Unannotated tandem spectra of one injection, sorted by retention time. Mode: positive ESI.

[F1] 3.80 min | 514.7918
mzs = [70.0587, 72.0742, 84.0394, 86.0914, 87.0510, 87.0951, 102.0493, 110.0660, 115.0818, 118.0822, 120.0766, 127.0837, 129.0970, 141.0986, 159.1091, 169.0934, 185.1613, 186.1226, 187.1066, 214.1178, 215.1381, 216.1449, 226.0819, 227.1122, 243.1337, 244.0933, 253.1681, 255.1071, 270.1906, 280.1341, 343.1612, 361.1894, 368.1907, 443.2231, 460.2628, 474.2679];
intensities = [6, 6, 10, 100, 6, 6, 23, 7, 7, 6, 11, 6, 8, 6, 10, 7, 10, 26, 8, 23, 64, 8, 13, 12, 20, 22, 7, 7, 8, 11, 9, 7, 7, 16, 9, 7];

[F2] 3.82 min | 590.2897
mzs = [70.0596, 86.0916, 102.0505, 110.0680, 119.0478, 120.0772, 129.0994, 136.0727, 137.0768, 159.0756, 165.0520, 173.1282, 182.0791, 183.0833, 183.1466, 185.0899, 193.0986, 195.0832, 201.1219, 211.1203, 211.1447, 222.0886, 235.1089, 239.1099, 240.1129, 265.1170, 293.1104, 296.1339, 322.1516, 323.1539, 340.1611, 341.1639, 348.1701, 421.2203, 439.2316, 440.2327];
intensities = [17, 16, 10, 12, 9, 10, 10, 100, 7, 6, 23, 11, 65, 6, 10, 7, 20, 6, 10, 6, 7, 7, 11, 62, 8, 8, 9, 9, 22, 8, 35, 7, 7, 22, 29, 7];

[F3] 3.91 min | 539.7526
mzs = [70.0590, 84.0396, 86.0913, 101.0671, 110.0675, 120.0767, 129.0613, 129.0992, 132.0772, 136.0722, 146.0564, 159.0887, 183.1462, 188.0694, 189.0706, 198.1237, 205.0956, 211.1402, 226.1198, 235.1196, 236.1224, 243.1316, 249.1611, 299.1688, 328.1339, 345.1683, 346.1714, 355.1618, 363.1785, 386.1722, 474.2081, 483.2218, 491.2400, 492.2183, 509.2428, 536.2130];
intensities = [27, 16, 27, 11, 32, 21, 7, 14, 7, 28, 13, 24, 28, 100, 17, 11, 16, 7, 10, 54, 10, 7, 6, 10, 7, 66, 14, 15, 11, 7, 13, 16, 7, 19, 16, 9];

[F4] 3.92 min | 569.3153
mzs = [70.0588, 72.0762, 84.0396, 86.0904, 110.0663, 120.0763, 129.1007, 132.0923, 136.0731, 153.0941, 173.1276, 183.1117, 201.1256, 215.1357, 243.1346, 244.1073, 267.1114, 358.1546, 569.3166];
intensities = [5, 5, 4, 9, 6, 9, 16, 5, 11, 4, 4, 5, 4, 5, 5, 4, 4, 4, 100];

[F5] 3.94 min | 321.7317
mzs = [72.0747, 84.0749, 86.0914, 87.0906, 110.0671, 120.0679, 129.1003, 130.0846, 131.0868, 143.1157, 144.1190, 147.1099, 148.1108, 171.1120, 185.1629, 199.1796, 200.1825, 208.0711, 225.0973, 227.1729, 246.1808];
intensities = [10, 12, 100, 4, 5, 4, 16, 34, 5, 49, 6, 29, 5, 6, 14, 24, 5, 8, 28, 13, 16];

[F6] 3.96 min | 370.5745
mzs = [70.0597, 84.0388, 84.0760, 86.0914, 87.0938, 102.0506, 112.0830, 127.0823, 129.0998, 130.0835, 141.0632, 147.1111, 155.0794, 156.0795, 157.1060, 159.0735, 183.1489, 186.1225, 187.0705, 211.1437, 215.1381, 218.1492, 225.1710, 242.1966, 243.1955, 253.1662, 256.1273, 269.2082, 270.1928, 271.1940, 284.1247, 285.1264, 300.1587, 331.2331, 355.2834, 356.2856];
intensities = [46, 5, 20, 95, 7, 8, 27, 22, 32, 21, 8, 20, 60, 5, 38, 8, 19, 7, 17, 6, 6, 27, 43, 55, 7, 12, 12, 19, 53, 8, 57, 8, 8, 7, 100, 17];

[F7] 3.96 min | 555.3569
mzs = [70.0592, 72.0752, 84.0759, 86.0914, 102.0496, 110.0664, 116.0659, 120.0787, 129.1003, 130.0837, 141.1000, 147.1104, 155.0757, 157.1065, 201.1227, 202.1251, 215.1383, 218.1495, 219.1513, 225.1700, 229.1526, 253.1674, 256.1287, 270.1908, 284.1232, 297.1545, 325.1505, 355.2827, 366.2493, 369.2141, 383.2776, 468.3659, 469.3764, 496.3617, 497.3619, 555.3565];
intensities = [15, 18, 28, 73, 33, 21, 20, 19, 76, 37, 15, 58, 19, 14, 51, 28, 13, 75, 19, 35, 14, 16, 13, 19, 57, 100, 36, 25, 30, 15, 24, 44, 14, 80, 27, 70];

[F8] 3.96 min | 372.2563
mzs = [70.0594, 84.0755, 86.0916, 102.0504, 112.0827, 116.0676, 120.0769, 127.0821, 129.0992, 130.0822, 141.0638, 147.1107, 155.0786, 156.0780, 157.1064, 159.0744, 183.1479, 186.1226, 187.0707, 218.1493, 225.1703, 242.1968, 243.2014, 253.1676, 256.1291, 269.2082, 270.1924, 271.1958, 284.1252, 285.1231, 300.1573, 331.2306, 338.2574, 355.2834, 356.2854, 369.2150];
intensities = [32, 20, 66, 11, 26, 12, 9, 15, 36, 15, 8, 18, 48, 8, 58, 13, 20, 10, 22, 22, 53, 61, 14, 14, 16, 24, 57, 10, 67, 11, 15, 7, 9, 100, 22, 9];

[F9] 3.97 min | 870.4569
mzs = [86.0899, 136.0714, 186.0872, 213.0860, 215.1386, 231.1702, 243.1335, 269.1270, 270.1062, 285.1574, 287.1366, 288.1418, 301.1178, 341.2218, 370.1743, 380.1561, 398.1676, 399.1700, 400.1793, 469.2490, 480.2182, 497.2342, 498.2480, 499.2447, 511.2547, 512.2421, 610.3280, 611.2996, 622.2846, 628.3307, 629.3317, 640.2938, 721.3516, 739.3641, 740.3644, 870.4467];
intensities = [5, 5, 7, 20, 13, 6, 9, 8, 15, 13, 37, 10, 8, 6, 15, 18, 100, 22, 5, 15, 13, 53, 14, 6, 6, 13, 6, 9, 9, 84, 21, 13, 13, 18, 8, 15];

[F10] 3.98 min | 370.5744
mzs = [70.0600, 84.0398, 84.0756, 86.0916, 98.0549, 102.0505, 112.0832, 120.0767, 127.0840, 129.1001, 130.0837, 141.0610, 147.1105, 155.0793, 157.1054, 159.0737, 183.1473, 187.0694, 211.1439, 215.1399, 218.1480, 225.1709, 242.1964, 253.1657, 254.1517, 256.1283, 269.2085, 270.1922, 284.1235, 285.1274, 300.1546, 307.6802, 331.2356, 338.2539, 355.2819, 356.2844];
intensities = [51, 7, 23, 89, 7, 18, 36, 8, 24, 24, 25, 9, 20, 65, 54, 15, 25, 21, 7, 10, 27, 65, 76, 13, 8, 16, 14, 64, 65, 12, 8, 7, 10, 9, 100, 20];

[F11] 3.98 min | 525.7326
mzs = [84.0406, 84.0753, 86.0914, 102.0495, 104.0488, 120.0757, 129.0990, 130.0614, 130.1042, 131.0667, 132.0763, 136.0715, 142.0588, 159.0883, 160.0927, 169.0738, 170.0567, 199.0843, 219.0782, 225.0642, 231.0596, 239.0799, 240.1337, 243.1684, 247.0710, 256.1097, 258.1468, 260.1947, 273.1344, 274.1419, 284.1024, 362.1081, 371.2285, 400.1118, 491.1391, 497.1281];
intensities = [11, 36, 32, 9, 25, 9, 100, 74, 10, 9, 8, 8, 22, 77, 14, 41, 13, 20, 12, 12, 17, 18, 41, 13, 9, 30, 14, 30, 62, 8, 11, 11, 14, 17, 11, 16];

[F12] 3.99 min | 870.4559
mzs = [70.0601, 136.0749, 186.0874, 213.0868, 215.1366, 226.1158, 243.1380, 269.1212, 270.1098, 285.1541, 287.1351, 288.1342, 301.1127, 370.1744, 371.1707, 380.1589, 398.1672, 399.1688, 400.1745, 469.2399, 497.2317, 498.2285, 499.2319, 511.2480, 610.3207, 611.3093, 612.3024, 622.2781, 626.2800, 628.3317, 629.3367, 640.2928, 711.3657, 739.3573, 740.3735, 870.4574];
intensities = [7, 8, 14, 21, 8, 6, 6, 9, 19, 8, 26, 7, 6, 22, 6, 15, 100, 11, 8, 18, 53, 13, 6, 7, 6, 11, 7, 7, 6, 65, 28, 17, 6, 16, 8, 10];

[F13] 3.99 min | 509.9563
mzs = [70.0586, 84.0399, 84.0765, 86.0921, 102.0514, 110.0655, 116.0685, 118.0820, 120.0778, 129.0985, 157.1069, 166.0829, 173.1271, 174.1340, 186.1200, 197.1235, 201.1240, 209.0904, 215.1388, 226.1203, 235.1134, 243.1429, 246.1765, 252.1756, 254.1267, 271.1505, 297.1692, 303.2025, 314.1950, 356.2070, 369.1533, 386.1794, 387.1836, 416.2863, 470.1994, 487.2298];
intensities = [12, 13, 48, 66, 30, 8, 7, 15, 21, 100, 11, 12, 10, 12, 27, 8, 10, 14, 10, 29, 8, 9, 10, 8, 8, 8, 11, 9, 12, 10, 12, 48, 11, 8, 12, 16];

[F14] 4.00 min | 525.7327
mzs = [84.0760, 86.0915, 102.0524, 104.0486, 110.0679, 120.0769, 129.0990, 130.0621, 130.1002, 131.0659, 132.0791, 136.0727, 142.0590, 159.0888, 169.0745, 170.0575, 171.0733, 171.0897, 197.0704, 199.0854, 203.0650, 211.0836, 219.0779, 231.0629, 239.0797, 240.1338, 243.1688, 256.1088, 258.1434, 260.1958, 273.1342, 284.1054, 312.0972, 362.0992, 382.1016, 497.1325];
intensities = [49, 30, 10, 31, 10, 12, 100, 90, 9, 10, 19, 10, 13, 69, 32, 28, 9, 10, 13, 20, 10, 9, 19, 15, 25, 31, 9, 16, 9, 27, 36, 10, 8, 8, 12, 10];

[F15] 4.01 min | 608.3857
mzs = [70.0596, 86.0910, 89.0558, 90.0590, 101.0642, 110.0661, 120.0767, 121.0830, 129.0980, 132.0987, 133.0836, 136.0698, 138.0633, 143.1149, 159.0898, 177.1125, 187.1056, 201.1226, 214.1210, 230.0720, 233.0893, 237.1233, 244.0975, 244.1363, 324.2380, 329.1500, 397.2260];
intensities = [45, 35, 100, 14, 19, 63, 54, 18, 49, 26, 77, 17, 16, 16, 20, 17, 33, 44, 17, 17, 21, 23, 14, 14, 14, 20, 14];

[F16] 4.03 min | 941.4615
mzs = [70.0600, 136.0723, 173.1270, 183.1482, 184.1540, 187.1035, 201.1233, 211.1431, 212.1440, 239.1009, 265.1194, 277.1569, 293.1173, 294.1173, 298.1741, 340.1918, 350.1352, 351.1331, 368.1462, 374.2076, 375.2103, 431.2275, 457.2448, 475.2502, 503.2487, 504.2483, 531.2059, 532.2126, 560.2755, 574.3117, 685.3442, 723.3434, 741.3445, 742.3516, 743.3340, 941.4667];
intensities = [9, 15, 17, 62, 11, 6, 13, 100, 11, 10, 16, 7, 43, 13, 29, 7, 18, 6, 9, 55, 18, 6, 6, 17, 52, 17, 26, 7, 13, 9, 7, 7, 76, 30, 8, 7];

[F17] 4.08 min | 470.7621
mzs = [70.0577, 84.0404, 84.0755, 86.0923, 87.0952, 103.0505, 120.0771, 121.0792, 129.1009, 130.0796, 136.0714, 147.1121, 159.0917, 171.1128, 173.1268, 177.1000, 181.0958, 199.1061, 201.1234, 207.1129, 213.0856, 214.1021, 215.1341, 230.1520, 233.1653, 234.1670, 235.1037, 248.1624, 282.1429, 318.1633, 331.1963, 349.2056, 359.1977, 383.2737, 410.2473, 446.2590];
intensities = [4, 4, 5, 27, 3, 5, 100, 16, 11, 5, 4, 10, 3, 6, 4, 4, 15, 5, 4, 9, 3, 4, 3, 4, 15, 5, 4, 26, 10, 3, 3, 14, 4, 3, 3, 14];

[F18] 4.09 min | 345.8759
mzs = [72.0742, 84.0403, 86.0924, 110.0669, 120.0775, 131.1136, 132.0994, 136.0793, 138.0633, 176.1097, 178.1321, 197.1266, 201.1280, 206.1274, 209.1019, 223.1555, 224.1324, 224.1623, 233.1414, 234.1220, 242.1526, 250.1644, 251.1499, 252.1523, 268.1772, 271.1819, 276.1101, 299.1487, 302.1646, 316.1756, 344.1717];
intensities = [4, 12, 58, 76, 24, 5, 10, 6, 9, 5, 20, 4, 4, 9, 4, 92, 7, 6, 17, 5, 8, 8, 100, 11, 11, 4, 5, 5, 17, 9, 26];

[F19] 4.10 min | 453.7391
mzs = [70.0589, 86.0913, 87.0514, 88.0350, 98.0196, 102.0507, 112.0823, 115.0847, 120.0773, 121.0795, 143.0416, 157.0589, 167.0435, 175.1173, 184.0696, 185.0547, 195.0385, 201.1231, 202.0811, 226.1178, 229.1550, 230.0756, 238.1144, 249.1236, 251.1149, 269.1252, 271.1761, 277.1184, 281.1148, 288.2026, 304.1623, 416.1974, 417.2440, 433.2195, 451.2293, 452.2368];
intensities = [8, 64, 20, 19, 16, 11, 10, 15, 100, 11, 21, 14, 15, 27, 21, 24, 8, 30, 39, 10, 15, 46, 9, 34, 16, 23, 25, 18, 10, 31, 31, 11, 30, 8, 61, 14];

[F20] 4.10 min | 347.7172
mzs = [84.0396, 86.0924, 95.0544, 110.0674, 111.0720, 120.0783, 131.1129, 132.0996, 136.0714, 138.0611, 157.1293, 176.1095, 178.1312, 196.1441, 205.1387, 206.1284, 207.1133, 214.1559, 223.1550, 224.1573, 233.1368, 234.1292, 242.1488, 250.1635, 251.1501, 252.1544, 259.0871, 268.1782, 276.1086, 302.1627, 303.1634, 316.1799, 334.1880, 343.1890, 344.1753, 345.1747];
intensities = [7, 41, 3, 85, 4, 7, 4, 15, 4, 5, 3, 5, 27, 4, 3, 6, 3, 4, 86, 11, 16, 3, 6, 6, 100, 12, 4, 10, 4, 21, 6, 4, 5, 5, 31, 5];

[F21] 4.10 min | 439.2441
mzs = [70.0598, 84.0400, 84.0744, 86.0917, 87.0500, 88.0327, 101.0657, 120.0774, 121.0815, 129.0985, 130.0831, 136.0736, 141.0991, 147.1099, 156.0793, 156.1003, 166.0816, 183.1109, 184.0954, 198.0871, 201.1227, 202.1259, 208.0705, 217.0934, 225.1005, 226.0824, 227.0818, 229.1552, 234.1231, 243.1107, 260.1940, 261.2053, 262.1178, 327.1465, 345.1533, 373.1519];
intensities = [7, 20, 11, 37, 7, 9, 11, 65, 6, 13, 19, 9, 18, 23, 5, 15, 5, 6, 7, 13, 100, 8, 6, 6, 9, 11, 5, 8, 25, 20, 19, 5, 5, 6, 5, 6];

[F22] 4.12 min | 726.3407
mzs = [70.0590, 84.0375, 84.0751, 86.0924, 102.0488, 110.0652, 120.0759, 129.0991, 130.1035, 136.0789, 159.0800, 186.1286, 187.0706, 201.1210, 209.0911, 213.0836, 215.1425, 226.1185, 227.0674, 240.1331, 243.1334, 244.1298, 258.1492, 294.1807, 316.1109, 332.1255, 344.1280, 356.1650, 373.1719, 399.1850, 415.1678, 423.2157, 544.2095, 546.2119, 657.2847, 726.3409];
intensities = [7, 5, 33, 21, 8, 5, 22, 100, 12, 5, 12, 6, 7, 6, 7, 13, 11, 19, 6, 15, 9, 19, 5, 14, 15, 8, 6, 6, 9, 5, 9, 8, 15, 8, 5, 10];

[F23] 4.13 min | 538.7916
mzs = [70.0584, 72.0759, 74.0562, 84.0770, 86.0919, 110.0679, 113.0687, 115.0839, 120.0772, 121.0830, 129.1006, 141.1012, 155.1148, 169.0981, 181.0898, 185.1633, 186.1210, 197.1274, 199.0645, 201.1175, 214.1192, 223.1532, 233.1682, 234.1660, 244.0892, 251.1498, 253.1632, 261.1551, 280.1248, 286.1740, 313.1574, 343.1653, 344.1625, 361.1818, 456.2372, 474.2661];
intensities = [5, 8, 6, 8, 24, 18, 7, 5, 100, 10, 15, 7, 5, 10, 6, 6, 6, 7, 6, 5, 10, 7, 18, 8, 12, 6, 6, 7, 7, 8, 7, 10, 9, 6, 6, 6];

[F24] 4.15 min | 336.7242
mzs = [70.0597, 74.0550, 86.0915, 87.0975, 110.0687, 111.0907, 112.0819, 115.0809, 120.0780, 132.0988, 140.0798, 141.1345, 152.1014, 155.0825, 157.1070, 169.1077, 169.1281, 186.1342, 187.1427, 197.1019, 214.1296, 215.1342, 231.1521, 233.1508, 240.1659, 265.1675, 282.1917, 283.1957, 299.2199, 300.2225, 309.1922, 310.1900, 326.2387, 327.2144, 328.2189];
intensities = [6, 11, 47, 4, 4, 5, 13, 5, 5, 19, 5, 5, 6, 6, 5, 15, 7, 10, 4, 27, 47, 5, 7, 11, 5, 4, 25, 6, 100, 24, 4, 7, 9, 54, 10];

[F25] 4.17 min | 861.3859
mzs = [70.0598, 84.0394, 86.0915, 102.0513, 112.0827, 113.0658, 115.0830, 120.0775, 130.0613, 132.0776, 136.0728, 141.0988, 159.0890, 160.0919, 170.0572, 230.1303, 258.1236, 832.6136, 833.1129, 833.3740, 849.8796, 850.1349, 850.3837, 850.6373, 850.8854, 851.1324, 853.8860, 854.1326, 854.3867, 854.6306, 854.8852, 856.6315, 856.8810, 857.1263, 857.3793, 861.3858];
intensities = [13, 3, 13, 2, 8, 3, 5, 21, 10, 3, 23, 6, 32, 5, 3, 2, 4, 2, 3, 2, 3, 3, 5, 3, 2, 3, 3, 5, 8, 5, 2, 3, 4, 3, 3, 100];

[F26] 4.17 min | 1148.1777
mzs = [70.0550, 120.0782, 861.3848, 1119.5045, 1120.4594, 1120.5189, 1122.1725, 1126.5394, 1127.8307, 1128.1415, 1128.5004, 1133.1981, 1133.4976, 1133.8424, 1134.1809, 1134.4951, 1136.1687, 1136.5044, 1136.8248, 1137.1769, 1141.8324, 1142.1747, 1142.4427, 1142.5044, 1142.8390, 1148.1766];
intensities = [6, 6, 8, 8, 6, 5, 8, 6, 9, 8, 6, 6, 9, 13, 7, 8, 6, 11, 8, 7, 6, 24, 7, 16, 29, 100];

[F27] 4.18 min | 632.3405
mzs = [86.0918, 129.0978, 130.0620, 132.0786, 132.0986, 136.0711, 141.0982, 143.1129, 159.0897, 160.0910, 170.0575, 174.0870, 187.0842, 188.0856, 200.1425, 201.1221, 202.0794, 219.1342, 227.1540, 228.1560, 255.1494, 256.1493, 272.1762, 273.1794, 287.1729, 300.1726, 301.1736, 312.1677, 315.1657, 333.1758, 340.1662, 357.1953, 397.1866, 446.2628, 456.2419, 632.3378];
intensities = [12, 6, 11, 8, 4, 4, 6, 4, 24, 5, 8, 5, 24, 4, 16, 7, 7, 10, 14, 4, 28, 6, 100, 23, 3, 11, 5, 7, 10, 6, 4, 6, 4, 6, 4, 5];

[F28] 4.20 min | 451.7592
mzs = [70.0598, 72.0754, 86.0916, 87.0508, 112.0834, 113.0675, 115.0829, 120.0771, 128.1041, 157.0934, 173.1268, 174.1307, 185.1009, 194.1265, 195.1114, 201.1199, 205.1193, 212.1376, 217.1332, 237.1338, 238.1339, 254.1603, 255.1623, 259.1569, 279.1625, 287.1514, 293.1620, 302.1715, 332.1726, 356.2071, 373.2371, 374.2340, 384.2031, 401.2307, 402.2328, 449.2406];
intensities = [13, 5, 26, 3, 4, 7, 3, 8, 7, 5, 100, 6, 16, 4, 9, 7, 4, 6, 3, 21, 5, 45, 6, 6, 3, 3, 3, 12, 5, 4, 12, 4, 9, 12, 3, 4];

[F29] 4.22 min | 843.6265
mzs = [70.0590, 84.0395, 86.0916, 101.0668, 112.0832, 113.0679, 115.0835, 120.0776, 130.0620, 132.0778, 136.0723, 137.0756, 141.0996, 159.0896, 160.0928, 191.1164, 225.1696, 272.1761, 308.1353, 815.1102, 832.1227, 832.3723, 832.6232, 832.8721, 833.1163, 836.1255, 836.3790, 836.6251, 836.8760, 837.1254, 838.8617, 839.1213, 839.3720, 839.6202, 839.8635, 843.6250];
intensities = [12, 4, 18, 3, 9, 3, 5, 27, 11, 3, 25, 3, 5, 35, 2, 4, 2, 3, 2, 3, 5, 5, 6, 5, 3, 4, 4, 5, 5, 3, 3, 5, 5, 3, 3, 100];

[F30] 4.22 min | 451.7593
mzs = [70.0598, 86.0919, 112.0840, 113.0671, 115.0843, 118.0832, 120.0754, 128.1018, 173.1259, 174.1297, 185.0990, 186.1011, 194.1277, 195.1117, 201.1218, 205.1179, 212.1373, 217.1328, 236.1497, 237.1335, 238.1364, 245.1302, 254.1612, 255.1644, 259.1544, 279.1645, 302.1712, 332.1724, 351.6997, 356.2082, 373.2348, 374.2387, 384.2021, 385.2025, 401.2316, 449.2324];
intensities = [12, 41, 7, 6, 6, 3, 9, 9, 100, 10, 21, 3, 4, 9, 9, 3, 5, 4, 6, 26, 7, 4, 46, 4, 8, 4, 8, 6, 3, 4, 11, 4, 7, 4, 16, 4];

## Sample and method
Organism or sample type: Homo sapiens
Mass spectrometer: maXis
Preparation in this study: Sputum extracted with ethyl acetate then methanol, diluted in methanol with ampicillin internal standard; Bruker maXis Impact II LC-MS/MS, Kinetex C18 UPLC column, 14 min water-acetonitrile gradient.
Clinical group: cystic fibrosis
Method: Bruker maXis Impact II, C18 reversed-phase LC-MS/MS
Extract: ethyl acetate and methanol
Material: sputum
Dataset: Longitudinal CF Sputum Samples
Tags: Cystic Fibrosis
Repository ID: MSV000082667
